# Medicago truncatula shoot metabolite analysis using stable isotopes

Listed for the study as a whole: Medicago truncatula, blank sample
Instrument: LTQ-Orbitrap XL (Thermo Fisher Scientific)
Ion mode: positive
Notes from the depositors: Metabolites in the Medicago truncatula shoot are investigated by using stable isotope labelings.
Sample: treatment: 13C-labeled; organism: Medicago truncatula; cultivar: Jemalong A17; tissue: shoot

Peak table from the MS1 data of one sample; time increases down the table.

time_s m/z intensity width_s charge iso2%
1719 849.421 1.8e5 12 - -
1719 988.513 1.6e5 10 1 -
1719 848.418 1.3e5 10 - -
1722 850.424 2.5e5 12 - -
1726 747.360 5.5e5 10 1 -
1726 944.450 4.5e5 11 1 27
1726 502.278 1.3e5 9 - -
1726 949.406 1.2e5 10 1 -
1729 765.371 4.0e5 9 1 -
1729 503.281 1.3e5 11 - -
1733 973.503 4.0e5 10 1 34
1733 691.389 3.6e5 10 1 44
1733 687.376 3.5e5 10 - -
1733 978.519 2.9e5 8 1 49
1733 977.516 1.9e5 8 - -
1733 683.362 1.7e5 10 - -
1733 976.513 1.4e5 8 - -
1734 690.386 4.0e5 10 - -
1734 689.382 3.9e5 10 - -
1734 688.379 3.8e5 10 - -
1734 686.372 2.8e5 10 - -
1734 685.369 2.5e5 10 - -
1734 684.366 2.0e5 10 - -
1734 235.590 1.7e5 13 - -
1734 682.359 1.3e5 10 - -
1734 470.173 1.3e5 18 - -
1734 681.356 1.2e5 10 - -
1734 661.289 1.2e5 10 1 -
1736 664.803 3.0e5 9 2 -
1737 257.088 6.9e5 9 - -
1737 256.085 6.8e5 10 - -
1737 863.446 6.6e5 7 - -
1737 876.459 6.3e5 9 - -
1737 862.442 6.1e5 9 - -
1737 861.439 5.9e5 7 - -
1737 864.449 5.8e5 9 1 46
1737 377.167 5.8e5 9 - -
1737 376.164 5.8e5 10 - -
1737 255.081 5.5e5 9 - -
1737 473.271 5.3e5 9 - -
1737 356.146 4.9e5 9 - -
1737 375.160 4.6e5 10 - -
1737 360.160 4.3e5 9 - -
1737 875.455 4.3e5 9 - -
1737 860.435 4.0e5 9 - -
1737 254.078 3.9e5 10 - -
1737 432.226 3.7e5 10 - -
1737 374.157 3.4e5 9 - -
1737 258.091 3.3e5 10 - -
1737 859.432 3.2e5 9 - -
1737 254.069 3.0e5 9 - -
1737 431.223 3.0e5 9 - -
1737 355.143 2.9e5 10 - -
1737 238.074 2.9e5 9 - -
1737 378.170 2.9e5 9 - -
1737 239.077 2.7e5 10 - -
1737 472.267 2.7e5 9 - -
1737 253.074 2.6e5 9 - -
1737 874.452 2.5e5 9 - -
1737 340.142 2.5e5 10 - -
1737 237.071 2.4e5 9 - -
1737 324.147 2.4e5 10 - -
1737 341.146 2.4e5 9 - -
1737 207.060 2.3e5 10 - -
1737 255.072 2.3e5 9 - -
1737 325.151 2.3e5 9 - -
1737 253.066 2.3e5 10 - -
1737 858.429 2.2e5 9 - -
1737 323.144 2.2e5 9 - -
1737 373.153 2.1e5 9 - -
1737 208.063 2.1e5 9 - -
1737 664.301 2.1e5 9 - -
1737 434.233 2.0e5 9 - -
1737 339.139 2.0e5 10 - -
1737 430.220 2.0e5 9 - -
1737 442.229 1.9e5 10 - -
1737 354.139 1.9e5 9 - -
1737 687.304 1.9e5 9 - -
1737 686.301 1.7e5 9 - -
1737 688.307 1.6e5 9 - -
1737 879.409 1.6e5 9 2 -
1737 685.297 1.6e5 9 - -
1737 133.059 1.6e5 10 - -
1737 342.158 1.6e5 10 - -
1737 206.057 1.6e5 9 - -
1737 343.161 1.6e5 9 - -
1737 857.425 1.6e5 7 - -
1737 131.053 1.5e5 9 - -
1737 236.067 1.5e5 9 - -
1737 322.141 1.5e5 9 - -
1737 312.147 1.5e5 9 - -
1737 326.154 1.5e5 7 - -
1737 471.264 1.4e5 9 - -
1737 338.136 1.4e5 10 - -
1737 209.067 1.4e5 9 - -
1737 873.449 1.4e5 9 - -
1737 251.059 1.3e5 7 - -
1737 313.151 1.3e5 9 - -
1737 256.076 1.3e5 10 - -
1737 684.294 1.3e5 9 - -
1737 205.053 1.3e5 9 - -
1737 689.311 1.2e5 9 1 -
1737 306.137 1.2e5 10 - -
1737 429.216 1.2e5 9 - -
1737 307.140 1.2e5 9 - -
1737 341.155 1.2e5 10 - -
1738 433.230 3.4e5 10 - -
1738 451.701 3.4e5 10 1 -
1738 132.056 2.1e5 10 - -
1738 252.062 1.8e5 9 - -
1738 240.081 1.8e5 9 - -
1738 372.150 1.6e5 9 - -
1738 252.071 1.5e5 10 - -
1738 470.182 1.3e5 10 - -
1740 236.092 1.5e5 13 - -
1740 235.089 1.3e5 13 - -
1743 765.371 2.8e5 8 1 14
1743 503.338 1.8e5 8 1 -
1743 861.558 1.2e5 10 1 79
1749 1059.503 1.2e5 11 - -
1753 477.256 5.6e5 11 - -
1753 476.252 5.5e5 9 - -
1753 494.282 4.3e5 9 - -
1753 493.279 4.1e5 9 - -
1753 475.249 4.1e5 9 - -
1753 478.259 3.7e5 11 1 -
1753 492.276 3.0e5 9 - -
1753 495.286 2.7e5 9 - -
1753 474.246 2.1e5 11 - -
1753 521.310 1.8e5 9 - -
1753 522.314 1.8e5 9 - -
1753 498.234 1.7e5 11 - -
1753 499.238 1.6e5 11 - -
1753 491.272 1.3e5 13 - -
1756 478.287 2.2e5 11 - -
1756 476.281 1.8e5 11 - -
1756 475.277 1.4e5 11 - -
1756 880.471 1.2e5 9 1 -
1758 177.149 5.6e5 11 1 -
1758 1089.550 2.9e5 13 1 21
1758 477.284 2.5e5 11 - -
1758 879.468 1.2e5 7 - -
1758 479.291 1.2e5 11 - -
1760 1117.545 1.8e5 11 1 48
1762 958.502 1.3e5 9 - -
1764 929.476 1.2e5 9 1 -
1769 649.396 1.9e5 10 1 -
1769 927.497 1.3e5 10 1 17
1769 944.523 1.2e5 12 1 -
1774 388.229 2.2e5 9 - -
1774 389.232 2.0e5 9 - -
1774 387.225 1.5e5 9 - -
1774 372.205 1.4e5 9 - -
1774 371.202 1.4e5 9 - -
1774 390.235 1.2e5 9 - -
1776 449.253 2.6e5 12 - -
1776 448.249 2.1e5 12 - -
1776 447.246 1.7e5 12 - -
1776 177.149 1.3e5 12 - -
1776 454.208 1.2e5 12 - -
1779 450.256 2.0e5 12 - -
1791 490.268 1.7e5 12 - -
1791 491.271 1.4e5 10 - -
1791 489.265 1.3e5 12 - -
1793 1090.581 1.2e5 12 1 21
1795 825.428 1.2e5 10 1 -
1798 957.507 2.3e5 12 1 23
1803 346.223 1.3e5 79 1 -
1805 489.292 3.6e5 9 - -
1805 506.319 3.4e5 12 - -
1805 488.289 3.2e5 12 - -
1805 102.034 3.1e5 70 - -
1805 505.315 3.1e5 12 - -
1805 490.295 2.7e5 12 - -
1805 507.322 2.5e5 12 1 -
1805 487.285 2.2e5 12 - -
1805 504.312 2.2e5 12 - -
1805 433.229 1.6e5 12 - -
1805 432.226 1.4e5 12 - -
1805 434.233 1.3e5 12 - -
1805 511.274 1.2e5 9 - -
1805 486.282 1.2e5 12 - -
1807 971.486 1.6e5 12 1 -
1817 574.273 1.6e5 12 - -
1817 577.283 1.3e5 12 1 -
1819 1143.682 2.4e5 12 1 91
1819 1142.678 2.1e5 14 - -
1819 575.276 1.9e5 12 - -
1819 1141.675 1.8e5 14 - -
1819 576.279 1.7e5 12 - -
1819 1139.669 1.2e5 12 1 -
1819 783.449 1.2e5 10 1 -
1819 573.269 1.2e5 12 - -
1822 981.505 2.5e5 12 1 -
1822 997.650 2.5e5 14 1 103
1822 996.647 2.2e5 12 - -
1822 519.752 2.1e5 12 2 -
1822 106.614 2.0e5 12 - -
1822 995.644 1.8e5 12 - -
1822 994.640 1.5e5 12 - -
1826 436.277 2.1e5 9 - -
1826 435.274 2.1e5 9 - -
1826 437.281 1.9e5 9 - -
1826 434.271 1.5e5 12 - -
1829 404.251 3.5e5 12 - -
1829 403.247 3.3e5 9 - -
1829 402.244 2.4e5 9 - -
1829 233.602 1.9e5 9 - -
1829 405.254 1.8e5 12 - -
1829 408.203 1.8e5 9 - -
1829 409.206 1.7e5 9 - -
1829 233.101 1.7e5 9 - -
1829 232.599 1.3e5 9 - -
1829 407.199 1.2e5 9 - -
1831 462.265 1.4e5 12 - -
1833 883.474 2.7e5 15 1 67
1833 882.471 2.4e5 15 - -
1833 463.268 1.9e5 12 - -
1833 464.272 1.8e5 12 - -
1838 927.501 2.4e5 15 1 69
1838 926.497 2.3e5 15 - -
1843 223.210 1.3e5 12 - -
1843 222.206 1.2e5 12 - -
1846 450.256 1.4e5 12 - -
1846 449.253 1.2e5 12 - -
1851 436.277 1.3e5 12 - -
1870 993.610 2.3e5 12 1 85
1870 992.607 1.8e5 12 - -
1870 991.603 1.5e5 12 - -
1872 693.339 1.2e5 12 - -
1875 692.336 1.3e5 12 - -
1875 334.223 1.3e5 44 1 -
1884 475.277 6.8e5 11 - -
1884 482.239 3.6e5 9 - -
1884 474.274 3.4e5 11 - -
1884 483.243 3.2e5 9 - -
1884 481.236 2.5e5 9 - -
1884 484.246 2.2e5 9 - -
1884 473.271 1.7e5 11 - -
1884 480.233 1.5e5 9 - -
1888 125.986 1.9e5 207 - -
1895 167.013 2.6e5 207 - -
1897 957.507 2.7e5 8 1 19
1903 504.312 5.9e5 8 - -
1903 480.233 5.6e5 10 - -
1903 484.246 5.5e5 10 1 -
1903 936.534 4.1e5 8 - -
1903 937.538 4.1e5 8 1 44
1903 935.531 3.8e5 8 - -
1903 115.112 3.7e5 8 - -
1903 472.267 3.7e5 10 - -
1903 503.309 3.6e5 10 - -
1903 352.179 3.2e5 8 - -
1903 934.528 3.1e5 8 - -
1903 353.182 2.9e5 10 - -
1903 205.180 2.9e5 8 1 -
1903 351.175 2.5e5 8 - -
1903 370.189 2.2e5 8 - -
1903 933.524 2.2e5 8 - -
1903 502.305 1.9e5 10 - -
1903 354.185 1.7e5 8 - -
1903 932.521 1.7e5 8 - -
1903 471.264 1.6e5 10 - -
1903 220.585 1.6e5 10 - -
1903 350.172 1.5e5 8 - -
1903 498.205 1.3e5 12 - -
1903 220.083 1.2e5 8 - -
1903 501.302 1.2e5 10 - -
1904 478.227 2.3e5 8 2 -
1904 371.193 2.2e5 8 - -
1904 369.186 1.8e5 8 - -
1904 257.088 1.3e5 8 - -
1904 221.087 1.3e5 12 - -
1904 256.084 1.3e5 8 - -
1904 328.142 1.2e5 8 - -
1919 490.287 5.7e5 12 - -
1919 489.284 5.1e5 12 - -
1919 491.291 3.5e5 12 - -
1919 488.281 3.4e5 12 - -
1919 473.261 3.2e5 12 - -
1919 472.257 3.2e5 12 - -
1919 474.264 2.1e5 12 - -
1919 471.254 2.0e5 12 - -
1919 487.277 2.0e5 12 - -
1919 455.250 1.8e5 12 - -
1919 495.243 1.8e5 12 - -
1919 454.247 1.8e5 12 - -
1919 217.180 1.6e5 12 - -
1919 494.239 1.6e5 12 - -
1919 456.254 1.3e5 12 - -
1919 453.243 1.2e5 12 - -
1919 493.236 1.2e5 12 - -
1933 477.284 5.3e5 12 - -
1933 478.287 5.2e5 12 - -
1933 476.281 4.1e5 9 - -
1933 479.291 2.8e5 12 1 -
1933 475.277 2.6e5 9 - -
1933 115.112 1.4e5 9 - -
1933 483.243 1.4e5 9 1 -
1933 482.239 1.4e5 12 - -
1933 474.274 1.2e5 9 - -
1936 1083.539 2.6e5 12 1 27
1936 244.191 1.6e5 12 1 -
1940 490.287 3.9e5 13 - -
1940 489.284 3.3e5 13 - -
1940 491.291 2.4e5 12 - -
1943 473.261 2.8e5 9 - -
1943 472.257 2.3e5 9 - -
1943 488.281 2.1e5 11 - -
1943 474.264 1.6e5 9 - -
1943 455.250 1.6e5 9 - -
1943 454.247 1.4e5 9 - -
1943 471.254 1.4e5 9 - -
1943 494.240 1.4e5 7 - -
1943 217.180 1.3e5 9 - -
1947 436.255 1.5e5 11 1 -
1950 227.593 2.2e5 13 - -
1950 513.224 1.6e5 15 - -
1950 227.091 1.4e5 15 - -
1952 521.338 5.7e5 11 1 -
1952 961.556 5.1e5 9 - -
1952 517.324 4.1e5 11 - -
1952 486.283 4.1e5 11 - -
1952 969.522 3.8e5 7 1 68
1952 968.518 3.5e5 9 - -
1952 967.515 3.4e5 7 - -
1952 960.553 3.1e5 7 - -
1952 965.509 2.3e5 7 2 -
1952 728.876 2.2e5 7 2 -
1952 485.280 2.0e5 11 - -
1952 516.321 2.0e5 11 - -
1952 512.221 1.8e5 15 - -
1952 228.094 1.7e5 15 2 -
1952 256.084 1.7e5 11 - -
1952 257.088 1.6e5 9 - -
1952 959.550 1.6e5 9 - -
1952 214.061 1.5e5 13 - -
1952 728.375 1.5e5 7 - -
1952 511.162 1.4e5 7 - -
1952 512.165 1.3e5 7 - -
1952 255.081 1.2e5 11 - -
1952 510.158 1.2e5 7 - -
1955 213.559 1.4e5 15 - -
1967 489.284 1.2e5 16 - -
1969 490.287 1.2e5 14 - -
1971 362.218 1.4e5 27 1 -
1981 102.034 3.1e5 447 - -
1986 795.454 2.7e5 12 1 28
1988 579.324 4.8e5 12 - -
1988 601.306 4.3e5 12 - -
1988 580.327 4.3e5 12 1 -
1988 602.309 4.1e5 12 1 -
1988 578.321 4.0e5 12 - -
1988 600.303 3.8e5 12 - -
1988 593.341 3.4e5 12 - -
1988 577.317 2.1e5 12 - -
1988 624.382 1.9e5 9 - -
1988 599.299 1.9e5 12 - -
1988 309.139 1.8e5 12 - -
1988 625.385 1.7e5 9 - -
1988 623.378 1.4e5 9 - -
1988 592.337 1.4e5 12 - -
1988 309.641 1.3e5 12 - -
1988 308.637 1.2e5 12 - -
2005 493.306 5.9e5 12 1 -
2005 489.293 3.9e5 12 - -
2005 496.255 2.8e5 9 - -
2005 497.258 2.5e5 12 - -
2005 495.252 2.0e5 12 - -
2005 488.290 1.9e5 12 - -
2005 498.262 1.4e5 12 - -
2014 1083.687 6.1e5 12 - -
2014 1045.559 4.5e5 12 1 51
2014 1082.683 4.3e5 12 - -
2014 1081.680 2.8e5 12 - -
2014 1048.570 2.6e5 12 1 22
2014 1080.677 1.8e5 12 - -
2014 583.841 1.5e5 12 2 -
2014 1079.674 1.3e5 12 - -
2016 316.285 5.0e5 10 1 12
2016 332.339 2.8e5 10 - -
2016 331.335 2.7e5 10 - -
2016 333.342 2.3e5 10 1 -
2016 330.332 1.9e5 10 - -
2016 329.329 1.3e5 10 - -
2023 350.218 2.4e5 30 1 -
2026 596.350 1.4e5 12 - -
2026 595.347 1.2e5 12 - -
2026 597.354 1.2e5 12 - -
2030 978.645 6.6e5 12 - -
2030 977.642 4.2e5 12 - -
2030 976.639 2.7e5 14 - -
2030 1006.647 1.8e5 12 1 78
2030 975.635 1.8e5 12 - -
2030 1003.638 1.5e5 12 1 102
2030 965.510 1.4e5 14 1 19
2030 1002.634 1.3e5 12 - -
2030 109.407 1.3e5 12 - -
2030 109.296 1.3e5 12 - -
2030 532.323 1.2e5 19 2 -
